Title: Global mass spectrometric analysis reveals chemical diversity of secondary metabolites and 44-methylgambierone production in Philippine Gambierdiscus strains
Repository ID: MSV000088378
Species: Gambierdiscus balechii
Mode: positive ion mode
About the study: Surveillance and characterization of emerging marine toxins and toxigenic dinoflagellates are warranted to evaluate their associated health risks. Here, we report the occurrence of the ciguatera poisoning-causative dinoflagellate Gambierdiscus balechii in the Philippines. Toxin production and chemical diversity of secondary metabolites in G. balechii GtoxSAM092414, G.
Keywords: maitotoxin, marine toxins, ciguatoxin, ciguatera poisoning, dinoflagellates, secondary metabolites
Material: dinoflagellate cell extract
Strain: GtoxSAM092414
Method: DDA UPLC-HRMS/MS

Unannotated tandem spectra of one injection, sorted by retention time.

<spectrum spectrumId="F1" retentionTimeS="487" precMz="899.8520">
<m_z>645.486 351.237 571.478 643.476 549.493 597.486 671.516 617.450 572.472 623.500 618.473 619.465 551.509 616.515 322.243 573.476 595.482 321.226 109.100 550.486 325.221 117.067 646.489 621.499 897.746 121.101 575.496 624.497 615.500 599.488 239.231 131.089 620.474 644.478</m_z>
<rel_int>999 699 599 599 562 516 496 485 331 323 321 309 294 262 242 233 230 225 191 167 164 162 160 156 150 148 148 148 142 138 134 130 130 130</rel_int>
</spectrum>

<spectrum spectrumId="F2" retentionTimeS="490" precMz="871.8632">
<m_z>615.500 321.245 616.500 319.224 614.490 320.222 551.523 322.250 523.481 313.278 573.491 552.514 575.521 613.491 351.230</m_z>
<rel_int>999 449 246 196 162 86 85 77 72 69 69 56 56 55 49</rel_int>
</spectrum>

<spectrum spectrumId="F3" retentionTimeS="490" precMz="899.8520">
<m_z>645.491 351.233 571.469 549.483 617.455 643.470 597.491 551.509 572.482 646.495 619.460 550.495 573.491 623.495 616.500 321.248 615.495 322.232 595.482 553.514 897.776 575.521 642.516 239.240 109.100 671.506 352.246 644.483 123.118 621.484 552.509 618.473 624.497 598.487 211.207 649.542</m_z>
<rel_int>999 791 585 480 408 335 303 272 266 243 242 232 217 213 208 197 192 185 184 171 164 163 159 158 150 145 140 139 137 135 134 132 130 127 116 116</rel_int>
</spectrum>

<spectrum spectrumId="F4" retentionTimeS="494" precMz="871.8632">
<m_z>615.500 321.241 616.510 319.227 614.490 551.509 320.233 573.486 575.511 322.247 613.481 617.455 645.486 523.477</m_z>
<rel_int>999 478 268 173 162 113 112 93 78 78 74 65 63 50</rel_int>
</spectrum>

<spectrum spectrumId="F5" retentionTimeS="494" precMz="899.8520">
<m_z>645.491 571.478 351.233 549.502 643.481 551.504 616.495 617.461 573.486 321.248 619.476 623.505 615.500 572.501 552.514 597.486 352.246 671.500 618.473 646.505 897.752 575.496 109.098 322.247 624.512 550.491 553.505 644.472 117.071 239.237 598.482 621.509 121.101 576.532 313.271 596.496</m_z>
<rel_int>999 695 681 514 472 448 373 362 342 313 293 278 260 254 243 238 231 229 225 223 223 196 190 183 183 181 181 181 174 170 165 152 148 141 135 132</rel_int>
</spectrum>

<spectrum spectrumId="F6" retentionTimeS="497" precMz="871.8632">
<m_z>615.500 321.241 616.505 319.227 614.480 551.495 613.491 573.500 320.233 575.511 322.239 617.471 645.491 552.504 303.231 351.233</m_z>
<rel_int>999 529 258 204 156 97 95 79 75 68 66 65 63 63 54 51</rel_int>
</spectrum>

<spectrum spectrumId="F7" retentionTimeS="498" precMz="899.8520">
<m_z>645.496 351.237 571.469 549.493 573.510 617.476 643.476 616.500 551.518 597.496 671.511 623.531 552.509 618.478 646.479 619.470 321.237 117.069 145.103 313.282 620.484 615.510 575.501 897.782 553.514 598.502 642.526 131.087 624.522 595.467 322.247 239.250 185.134 621.494 644.493 625.525</m_z>
<rel_int>999 812 592 432 340 332 323 280 269 263 242 223 222 222 220 216 198 193 178 160 160 151 149 145 144 134 129 123 123 122 116 114 113 111 111 109</rel_int>
</spectrum>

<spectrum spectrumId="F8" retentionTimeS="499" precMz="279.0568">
<m_z>201.047 173.052 171.037 202.052 183.038 128.064 129.071 154.081 133.020 123.000</m_z>
<rel_int>999 192 109 68 60 53 47 44 39 37</rel_int>
</spectrum>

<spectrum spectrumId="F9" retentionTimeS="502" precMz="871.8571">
<m_z>615.495 321.241 616.500 319.227 614.480 320.230 613.476 551.504 617.461 573.481 575.501 645.496 313.275 322.247 523.467 239.234 351.230</m_z>
<rel_int>999 523 243 236 156 108 81 80 78 75 74 69 63 56 54 52 52</rel_int>
</spectrum>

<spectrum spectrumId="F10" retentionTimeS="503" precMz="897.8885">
<m_z>551.509 623.500 552.504 615.500 321.234 319.224 549.493 624.512 313.271 571.464 239.240 641.520 616.490 109.100 614.480 550.491 311.235 617.440 320.230 645.486 131.085 577.506 599.488 119.083 157.105 145.098 171.120 351.233 619.476 161.136 640.495 643.455 123.120 613.506 117.067 121.099</m_z>
<rel_int>999 357 344 284 275 244 186 180 163 150 149 145 135 126 124 123 105 102 100 94 92 92 91 86 85 80 80 78 74 72 71 69 68 63 62 62</rel_int>
</spectrum>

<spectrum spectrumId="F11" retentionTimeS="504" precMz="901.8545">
<m_z>645.496 351.233 646.479 551.509 573.486 623.510 618.463 574.491 572.482 624.492 239.240 352.235 899.678 552.509 644.483 617.450 550.500 119.086 619.470 603.528 571.478 549.493 643.444 620.469 314.279 145.100 253.160</m_z>
<rel_int>999 509 466 359 353 259 213 194 179 176 167 167 164 157 157 154 131 125 110 105 103 98 98 97 90 80 80</rel_int>
</spectrum>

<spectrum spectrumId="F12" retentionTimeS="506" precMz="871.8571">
<m_z>615.495 321.237 616.505 614.480 319.227 320.230 551.514 613.486 575.511 645.475 617.440 573.486 313.278 322.247 351.226 523.467 109.098 226.952 239.237</m_z>
<rel_int>999 492 319 222 204 105 105 94 87 80 78 76 69 65 60 55 54 54 53</rel_int>
</spectrum>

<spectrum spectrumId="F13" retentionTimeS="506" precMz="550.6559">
<m_z>298.348 299.353 109.100 296.330</m_z>
<rel_int>999 119 50 50</rel_int>
</spectrum>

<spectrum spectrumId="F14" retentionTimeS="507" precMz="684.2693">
<m_z>341.021 221.085 147.066 342.019 355.071 281.052 266.997 207.029 343.018 149.045 429.089 400.985 324.989 356.066 225.045 222.084</m_z>
<rel_int>999 277 190 173 144 131 127 120 73 71 46 43 39 37 36 31</rel_int>
</spectrum>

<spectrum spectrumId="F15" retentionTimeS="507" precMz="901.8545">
<m_z>645.491 351.226 646.479 573.481 551.514 623.510 572.477 552.523 550.500 624.522 352.235 618.483 574.481 899.702 620.484 571.474 576.503 109.102 237.226 619.465 644.498 575.496 239.234 105.071 201.160 597.466 647.515 820.685</m_z>
<rel_int>999 523 476 471 423 272 199 194 177 149 148 144 136 130 126 107 107 105 105 105 105 103 94 89 85 84 84 84</rel_int>
</spectrum>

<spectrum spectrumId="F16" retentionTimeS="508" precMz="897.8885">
<m_z>551.504 623.505 552.514 615.484 313.278 321.241 239.244 624.507 319.224 641.510 109.105 577.525 549.478 616.500 617.445 599.513 240.242 614.480 351.226 643.476 129.073 131.087 613.496 571.474 578.509 201.163 645.465 119.083 625.504 157.107 117.073 311.239 111.116 303.231 575.496 145.100</m_z>
<rel_int>999 627 373 358 326 325 245 237 235 233 181 172 163 158 154 153 150 141 140 123 120 112 112 110 101 99 99 97 91 89 85 84 83 80 80 77</rel_int>
</spectrum>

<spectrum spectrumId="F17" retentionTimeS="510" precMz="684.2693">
<m_z>341.021 221.085 342.015 147.064 355.071 207.032 267.001 281.052 343.018 149.045 429.084 400.990 222.081 356.074 225.045</m_z>
<rel_int>999 280 153 138 135 124 117 106 64 52 47 46 32 31 31</rel_int>
</spectrum>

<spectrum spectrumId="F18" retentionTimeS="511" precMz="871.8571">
<m_z>615.495 321.241 616.495 319.224 614.490 551.499 320.230 573.481 613.471 617.471 523.477 322.247 313.275 645.481 545.443 303.231 576.503 575.506</m_z>
<rel_int>999 543 277 225 203 116 115 85 82 80 73 68 67 63 59 58 56 54</rel_int>
</spectrum>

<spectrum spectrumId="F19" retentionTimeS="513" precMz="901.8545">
<m_z>645.491 573.481 646.500 351.233 551.509 623.505 574.481 624.522 352.243 572.477 899.702 552.494 618.457 647.494 239.231 571.483 119.081 553.534 215.177</m_z>
<rel_int>999 649 427 414 334 273 197 152 148 140 140 123 117 111 104 101 96 93 91</rel_int>
</spectrum>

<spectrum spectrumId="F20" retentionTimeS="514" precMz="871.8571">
<m_z>615.495 321.241 616.505 319.224 614.485 613.486 320.230 551.504 617.440 573.486 575.506 523.472 552.504 351.233 313.275 645.475 226.962 322.236 577.530 109.105</m_z>
<rel_int>999 524 235 226 197 112 110 91 78 75 68 67 66 65 62 59 56 56 51 49</rel_int>
</spectrum>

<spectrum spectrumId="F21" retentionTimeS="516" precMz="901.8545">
<m_z>645.486 623.500 351.233 646.484 551.495 573.486 574.491 313.271 572.477 552.504 550.486 899.727 624.492 352.231 239.240 109.102 571.464 131.087 641.080</m_z>
<rel_int>999 444 443 389 358 318 202 169 162 157 126 110 109 108 106 105 103 101 93</rel_int>
</spectrum>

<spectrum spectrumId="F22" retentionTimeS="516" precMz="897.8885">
<m_z>551.495 623.505 552.514 615.495 313.282 109.100 319.220 239.231 321.234 624.492 614.495 616.495 641.510 571.459 599.513 550.476 119.086 133.100 613.476 145.105 137.126 577.520 597.476 549.497 553.514 642.500 157.100 123.116 131.082 159.119 617.461 121.104 671.495 314.271 351.237 105.069</m_z>
<rel_int>999 431 342 262 210 208 201 198 189 172 148 144 142 126 113 109 102 87 81 79 76 76 76 75 72 72 71 70 70 68 68 64 64 63 62 62</rel_int>
</spectrum>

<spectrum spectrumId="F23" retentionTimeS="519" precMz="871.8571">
<m_z>615.495 321.241 616.495 319.224 614.495 551.504 573.476 613.481 322.247 617.466 645.475 320.230 545.457 523.467 575.496 351.222 313.278 226.949 303.238</m_z>
<rel_int>999 522 225 181 168 111 106 94 88 86 83 77 58 57 57 53 51 49 49</rel_int>
</spectrum>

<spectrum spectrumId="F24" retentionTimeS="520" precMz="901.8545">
<m_z>645.481 351.233 573.491 551.504 646.479 623.500 552.499 550.500 352.231 625.264 624.517 574.486 571.464 239.250 572.447 647.499 538.251 618.447</m_z>
<rel_int>999 554 378 372 359 325 181 146 145 133 128 115 102 99 99 87 82 82</rel_int>
</spectrum>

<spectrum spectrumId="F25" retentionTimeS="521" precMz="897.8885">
<m_z>551.504 623.500 615.495 552.499 321.237 319.227 239.234 624.507 313.282 109.100 571.469 614.475 641.494 119.086 616.485 617.476 123.116 553.510 159.119 549.483 117.071 640.526 121.104 185.134 577.511 320.233 201.160 199.145 157.105 613.471 131.085 311.246 107.086 227.184 293.228 575.511</m_z>
<rel_int>999 345 271 243 241 179 151 148 135 118 105 100 94 90 88 86 83 83 81 79 78 77 74 74 71 66 63 62 62 60 58 57 56 56 56 56</rel_int>
</spectrum>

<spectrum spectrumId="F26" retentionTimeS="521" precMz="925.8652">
<m_z>597.481 645.486 575.501 351.233 669.492 623.505 646.489 598.502 576.503 647.504 670.483 577.506 671.479 599.503 239.240 352.227 319.231 643.465 648.504</m_z>
<rel_int>999 841 692 661 578 455 350 335 172 172 172 171 159 152 135 131 128 128 126</rel_int>
</spectrum>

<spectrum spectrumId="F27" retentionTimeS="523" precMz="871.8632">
<m_z>615.495 321.245 616.500 319.224 614.490 617.455 320.230 551.495 613.481 645.491 351.237 322.250 575.501 573.481 523.477 313.275 545.452 226.949 599.508 574.486 577.515 109.102</m_z>
<rel_int>999 407 211 159 151 120 88 70 70 65 65 63 58 57 56 52 50 48 46 43 43 42</rel_int>
</spectrum>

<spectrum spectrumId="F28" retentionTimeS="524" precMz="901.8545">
<m_z>645.491 351.233 551.504 573.486 646.484 623.510 625.264 574.505 352.235 552.504 239.240 572.462 624.492</m_z>
<rel_int>999 363 275 256 247 192 130 103 96 86 81 74 73</rel_int>
</spectrum>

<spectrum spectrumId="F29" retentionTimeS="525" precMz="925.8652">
<m_z>597.476 645.491 575.511 669.492 351.226 598.492 623.510 646.489 647.515 576.503 599.488 577.525 352.239 670.467</m_z>
<rel_int>999 904 579 503 476 420 354 324 231 169 160 158 157 145</rel_int>
</spectrum>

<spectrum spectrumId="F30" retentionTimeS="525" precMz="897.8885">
<m_z>551.499 552.514 623.505 615.484 321.237 313.278 624.512 239.234 549.478 109.102 641.505 319.224 571.488 614.490 119.086 351.222 599.498 320.230 131.080 147.113 617.476 616.500 640.505 643.481 123.116 121.104 137.138 613.496 145.105 133.100 553.510 311.257 550.486 171.112 146.105 578.529</m_z>
<rel_int>999 333 328 281 272 205 167 147 147 141 140 139 120 111 101 99 95 92 81 81 81 78 78 77 76 75 75 75 72 70 70 68 68 67 65 65</rel_int>
</spectrum>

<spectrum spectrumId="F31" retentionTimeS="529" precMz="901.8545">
<m_z>645.486 646.484 573.486 351.230 551.504 625.274 623.505 352.239 550.495 574.486 624.522 239.231 565.235 647.483 552.523</m_z>
<rel_int>999 413 365 363 329 231 230 116 107 107 96 95 92 92 90</rel_int>
</spectrum>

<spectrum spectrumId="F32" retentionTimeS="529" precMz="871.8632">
<m_z>615.495 321.237 616.500 319.227 617.455 645.481 614.490 551.495 599.508 545.447 613.481 226.959 573.505 243.941 523.472 351.230 322.247 320.230 239.234 313.278 591.440 575.511 577.535 595.462 303.234</m_z>
<rel_int>999 484 248 185 166 118 106 90 89 89 86 85 78 77 75 74 73 71 66 65 60 56 54 53 48</rel_int>
</spectrum>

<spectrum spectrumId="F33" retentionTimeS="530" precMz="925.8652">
<m_z>645.481 597.481 351.233 669.492 575.511 598.487 646.484 623.505 647.499 576.503 671.500 670.515 624.507 799.551</m_z>
<rel_int>999 989 626 549 493 437 325 317 270 263 236 179 162 150</rel_int>
</spectrum>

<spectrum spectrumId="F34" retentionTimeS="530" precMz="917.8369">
<m_z>270.984 425.135 849.669 661.512 848.662 661.333 243.941 344.901 324.141 667.181 915.693 244.916 491.261 680.075 467.988 540.180 829.672 134.997 227.190 416.301 535.250 545.347 850.696 287.965 342.223 486.118 801.572 226.968 299.969 402.158 551.490 565.580 874.546 381.013 828.576 493.117</m_z>
<rel_int>999 593 405 356 346 326 316 307 297 297 297 287 287 287 277 277 277 267 257 257 247 247 247 237 237 237 237 227 227 227 227 227 227 218 218 208</rel_int>
</spectrum>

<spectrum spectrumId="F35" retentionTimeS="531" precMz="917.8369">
<m_z>270.981 848.715 754.302 899.653 772.920 576.906 548.946 440.939 226.952 313.988 816.382 915.724 831.629 243.934 409.064 493.117 851.710 239.244 301.235 343.083 416.977 145.098 214.164 470.821 579.326 201.166 238.905 348.039 453.017 491.950 798.666 163.077 176.942 901.674 475.481 341.202</m_z>
<rel_int>999 848 811 754 716 679 660 622 603 584 584 547 528 509 509 509 509 490 490 490 490 471 471 471 471 452 452 452 452 452 452 434 434 434 415 396</rel_int>
</spectrum>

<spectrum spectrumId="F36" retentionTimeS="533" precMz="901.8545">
<m_z>645.491 646.484 351.230 573.486 551.514 625.279 623.510 565.240 552.514 239.237 574.505 538.255 572.491 885.539 624.502 607.243</m_z>
<rel_int>999 555 448 445 359 351 300 173 166 151 138 135 119 116 105 96</rel_int>
</spectrum>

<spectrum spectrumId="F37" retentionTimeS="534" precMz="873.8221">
<m_z>226.949 617.461 616.510 645.486 243.944 321.241 351.226 523.467 545.466 618.457 615.515 599.488 322.239 595.477 871.771 577.525 524.479 352.235 623.515 379.903 591.440 109.105 297.179 362.933 239.240 592.450 646.479 447.910 240.238 311.925 158.972 123.114 600.516 546.466 619.470 873.826</m_z>
<rel_int>999 958 869 764 730 714 643 616 513 449 436 415 403 376 324 317 276 255 253 235 233 221 207 198 189 185 180 176 173 173 171 169 166 164 162 160</rel_int>
</spectrum>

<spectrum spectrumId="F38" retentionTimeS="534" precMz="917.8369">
<m_z>270.977 226.952 491.120 697.089 135.002 243.950 491.928 660.486 611.875 123.941 849.699 551.490 361.247 845.309 121.108 637.051 342.004 662.465 667.086 265.078 271.132 287.961 367.206 551.278 295.176 362.933 374.143 441.098 493.117 508.885 267.014 663.218 169.115 216.931 434.893 833.560</m_z>
<rel_int>999 700 563 540 483 448 425 413 402 390 390 356 344 344 333 310 299 299 299 276 276 276 276 276 264 264 264 264 264 264 253 253 241 241 241 241</rel_int>
</spectrum>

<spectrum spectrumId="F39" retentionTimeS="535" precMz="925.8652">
<m_z>597.486 645.496 575.496 351.230 226.949 669.492 646.484 623.495 598.492 521.251 670.504 352.220 799.551 599.493 647.504 643.460 201.166 576.503 800.593 242.929 450.850 363.923 615.479 109.105 243.941 577.520 671.500 135.119 362.925 661.454 344.225 529.354 239.237 433.061 151.143 447.918</m_z>
<rel_int>999 898 668 630 583 498 353 344 334 230 217 173 173 170 158 154 151 148 148 145 142 136 132 129 123 123 123 120 120 120 117 117 113 113 110 110</rel_int>
</spectrum>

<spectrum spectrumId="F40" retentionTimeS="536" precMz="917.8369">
<m_z>226.952 311.932 270.974 425.152 530.150 607.364 493.117 373.122 442.143 338.309 510.123 294.933 699.224 242.926 412.889 379.931 712.876 896.367 534.905 562.135 647.332 656.406 699.760 135.000 454.158 507.142 584.405 825.563 851.758 158.954 349.204 573.481 848.674 849.699 249.178 385.893</m_z>
<rel_int>999 556 515 484 464 391 361 350 350 319 319 309 309 299 299 288 268 257 247 247 247 247 247 237 237 237 237 237 237 227 227 227 227 227 216 216</rel_int>
</spectrum>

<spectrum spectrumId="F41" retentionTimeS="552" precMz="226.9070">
<m_z>100.953 101.967 136.930 127.876 102.959 118.974 148.118 125.970 143.868 154.075 146.085 183.082 211.052 106.066 106.927 134.100 137.983 115.938 105.056 116.969 127.068 167.078 170.093 120.021 152.071 104.054 111.972 151.078 158.076 129.897 104.893 166.056 181.078 130.049</m_z>
<rel_int>999 205 179 175 115 98 98 85 77 77 73 73 68 64 64 64 64 60 55 55 55 55 55 51 51 47 47 47 47 43 38 38 38 34</rel_int>
</spectrum>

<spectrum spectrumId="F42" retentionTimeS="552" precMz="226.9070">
<m_z>100.955 154.070 101.967 140.999 102.951 139.995 155.093 171.101 153.066 153.946 116.969 127.003 184.036 107.973 115.063 146.890 118.043 197.112 167.075 180.066 202.075 102.089 143.086 105.931 105.050 122.943 129.900</m_z>
<rel_int>999 214 201 192 187 125 107 107 103 94 89 71 71 67 67 67 58 58 54 54 54 49 49 45 40 40 40</rel_int>
</spectrum>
